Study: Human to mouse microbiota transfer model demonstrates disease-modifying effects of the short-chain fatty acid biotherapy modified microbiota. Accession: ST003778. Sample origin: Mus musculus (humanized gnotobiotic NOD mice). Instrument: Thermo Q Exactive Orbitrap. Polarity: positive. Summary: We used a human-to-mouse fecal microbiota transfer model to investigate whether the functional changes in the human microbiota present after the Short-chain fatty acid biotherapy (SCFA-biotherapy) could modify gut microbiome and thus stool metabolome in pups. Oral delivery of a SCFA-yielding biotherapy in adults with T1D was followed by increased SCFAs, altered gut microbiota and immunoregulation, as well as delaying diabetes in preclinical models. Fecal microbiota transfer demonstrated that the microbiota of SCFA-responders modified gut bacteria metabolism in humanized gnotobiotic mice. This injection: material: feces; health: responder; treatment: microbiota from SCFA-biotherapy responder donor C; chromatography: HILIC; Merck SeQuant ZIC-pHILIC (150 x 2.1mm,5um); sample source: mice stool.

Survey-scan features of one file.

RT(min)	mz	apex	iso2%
11.68	282.096	1.1e6	-
11.68	314.143	1.1e6	-
11.68	397.162	1.1e6	-
11.70	251.103	5.4e6	-
11.70	413.192	3.3e6	-
11.70	197.093	2.6e6	-
11.70	163.116	2.2e6	-
11.70	194.118	1.5e6	-
11.70	271.093	1.3e6	-
11.70	226.119	1.1e6	-
11.70	461.224	1.1e6	-
11.71	310.150	5.4e6	-
11.71	414.202	4.8e6	-
11.71	341.133	4.0e6	-
11.71	304.139	3.0e6	-
11.71	207.087	1.5e6	-
11.71	470.187	1.2e6	-
11.73	206.045	2.8e6	-
11.73	285.144	1.8e6	-
11.73	291.134	1.5e6	-
11.73	333.166	1.4e6	-
11.73	469.267	1.3e6	-
11.74	199.070	1.7e6	-
11.74	313.103	1.7e6	-
11.74	434.227	1.6e6	-
11.74	275.160	1.5e6	-
11.74	288.204	1.3e6	-
11.74	380.196	1.2e6	-
11.74	437.156	1.1e6	-
11.74	299.160	1.1e6	-
11.76	379.198	4.6e6	-
11.76	138.103	1.5e6	-
11.76	259.141	1.2e6	-
11.77	310.176	2.8e6	-
11.77	319.150	1.9e6	-
11.79	213.088	2.2e6	-
11.79	322.176	1.4e6	-
11.79	415.206	1.3e6	-
11.79	404.154	1.3e6	-
11.79	340.187	1.2e6	-
11.79	353.145	1.2e6	-
11.79	278.161	1.1e6	-
11.80	330.116	3.6e6	-
11.80	382.170	1.4e6	-
11.82	214.108	2.6e6	-
11.82	133.117	2.5e6	-
11.82	147.077	2.5e6	-
11.82	214.119	2.5e6	-
11.82	349.161	2.1e6	-
11.82	401.167	1.6e6	-
11.84	127.050	4.9e6	-
11.84	175.072	4.5e6	-
11.84	287.137	2.8e6	-
11.84	347.125	2.5e6	-
11.84	305.124	2.5e6	-
11.84	269.150	1.2e6	-
11.84	305.171	1.2e6	-
11.85	351.176	3.0e6	-
11.85	373.159	1.8e6	-
11.85	434.166	1.7e6	-
11.85	304.103	1.3e6	-
11.87	247.129	4.9e6	-
11.87	202.119	3.0e6	-
11.87	222.055	2.7e6	-
11.87	201.107	1.7e6	-
11.87	346.112	1.4e6	-
11.87	309.144	1.4e6	-
11.87	214.082	1.4e6	-
11.88	230.139	5.7e6	-
11.88	192.124	2.9e6	-
11.88	264.145	2.4e6	-
11.88	146.081	1.3e6	-
11.88	364.187	1.1e6	-
11.90	266.076	4.0e6	-
11.90	205.082	3.4e6	-
11.90	301.138	2.2e6	-
11.90	272.136	1.5e6	-
11.91	228.098	5.1e6	-
11.91	220.082	1.2e6	-
11.91	239.076	1.1e6	-
11.93	323.160	3.0e6	-
11.93	370.198	1.2e6	-
11.94	174.113	4.6e6	-
11.94	499.203	1.5e6	-
11.94	266.113	1.5e6	-
11.94	154.050	1.3e6	-
11.96	313.153	4.8e6	-
11.96	258.134	3.0e6	-
11.96	294.108	2.5e6	-
11.96	368.182	1.4e6	-
11.97	292.103	4.0e6	-
11.97	240.073	3.5e6	-
11.97	317.160	2.5e6	-
11.97	336.067	2.2e6	-
11.97	234.044	1.4e6	-
11.97	212.129	1.2e6	-
11.97	369.202	1.2e6	-
11.97	168.102	1.1e6	-
11.99	173.043	3.2e6	-
11.99	263.112	2.0e6	-
11.99	358.162	1.7e6	-
11.99	324.130	1.6e6	-
11.99	341.263	1.3e6	-
12.00	185.056	1.8e6	-
12.00	185.093	1.6e6	-
12.02	285.054	4.2e6	-
12.02	355.150	1.5e6	-
12.02	196.072	1.2e6	-
12.03	144.077	2.3e6	-
12.03	218.139	1.4e6	-
12.03	278.093	1.3e6	-
12.03	253.082	1.1e6	-
12.05	276.071	1.5e6	-
12.05	385.123	1.4e6	-
12.06	168.066	5.1e6	-
12.06	213.124	4.3e6	-
12.06	299.160	1.1e6	-
12.06	224.056	1.1e6	-
12.08	217.155	3.1e6	-
12.08	368.218	1.9e6	-
12.09	330.154	5.4e6	-
12.09	399.185	2.2e6	-
12.09	104.071	2.0e6	-
12.09	401.203	2.0e6	-
12.09	260.197	2.0e6	-
12.09	274.177	1.7e6	-
12.09	309.108	1.1e6	-
12.11	308.135	4.9e6	-
12.11	269.113	2.2e6	-
12.11	374.041	1.5e6	-
12.11	326.145	1.2e6	-
12.11	235.108	1.2e6	-
12.11	460.241	1.1e6	-
12.12	325.101	4.9e6	-
12.12	187.072	4.8e6	-
12.14	184.108	2.4e6	-
12.14	279.132	1.9e6	-
12.15	492.221	1.8e6	-
12.15	247.079	1.6e6	-
12.15	380.181	1.6e6	-
12.15	445.245	1.6e6	-
12.15	314.137	1.2e6	-
12.17	242.114	5.6e6	-
12.17	141.066	4.7e6	-
12.17	195.077	1.4e6	-
12.17	385.162	1.1e6	-
12.18	164.046	2.1e6	-
12.18	287.160	1.9e6	-
12.18	169.060	1.3e6	-
12.18	355.163	1.2e6	-
12.20	196.061	3.6e6	-
12.20	411.057	2.9e6	-
12.20	427.183	1.2e6	-
12.21	203.103	4.8e6	-
12.21	268.081	1.1e6	-
12.23	228.033	3.2e6	-
12.23	204.098	1.8e6	-
12.23	404.167	1.7e6	-
12.24	271.141	1.9e6	-
12.24	181.098	1.7e6	-
12.26	266.124	1.6e6	-
12.26	341.147	1.5e6	-
12.26	407.105	1.5e6	-
12.27	397.136	5.2e6	-
12.27	261.181	1.3e6	-
12.29	241.130	4.8e6	-
12.29	291.119	2.6e6	-
12.29	384.213	2.2e6	-
12.29	280.104	1.7e6	-
12.29	225.074	1.4e6	-
12.29	433.039	1.1e6	-
12.30	254.150	2.5e6	-
12.30	276.107	2.2e6	-
12.30	360.165	2.2e6	-
12.30	222.077	2.2e6	-
12.30	295.092	1.5e6	-
12.32	318.081	3.8e6	-
12.32	234.078	3.3e6	-
12.32	194.103	2.8e6	-
12.32	225.124	1.3e6	-
12.33	394.198	1.4e6	-
12.35	346.162	2.3e6	-
12.35	224.129	2.2e6	-
12.35	288.192	1.6e6	-
12.35	425.177	1.5e6	-
12.35	345.130	1.4e6	-
12.35	339.119	1.2e6	-
12.35	411.138	1.2e6	-
12.35	368.182	1.1e6	-
12.37	513.101	2.4e6	-
12.37	410.167	2.2e6	-
12.37	354.202	1.7e6	-
12.37	409.181	1.7e6	-
12.37	530.128	1.3e6	-
12.37	232.082	1.2e6	-
12.38	279.118	1.6e6	-
12.38	269.150	1.3e6	-
12.40	320.134	4.1e6	-
12.40	399.177	3.1e6	-
12.40	413.155	2.4e6	-
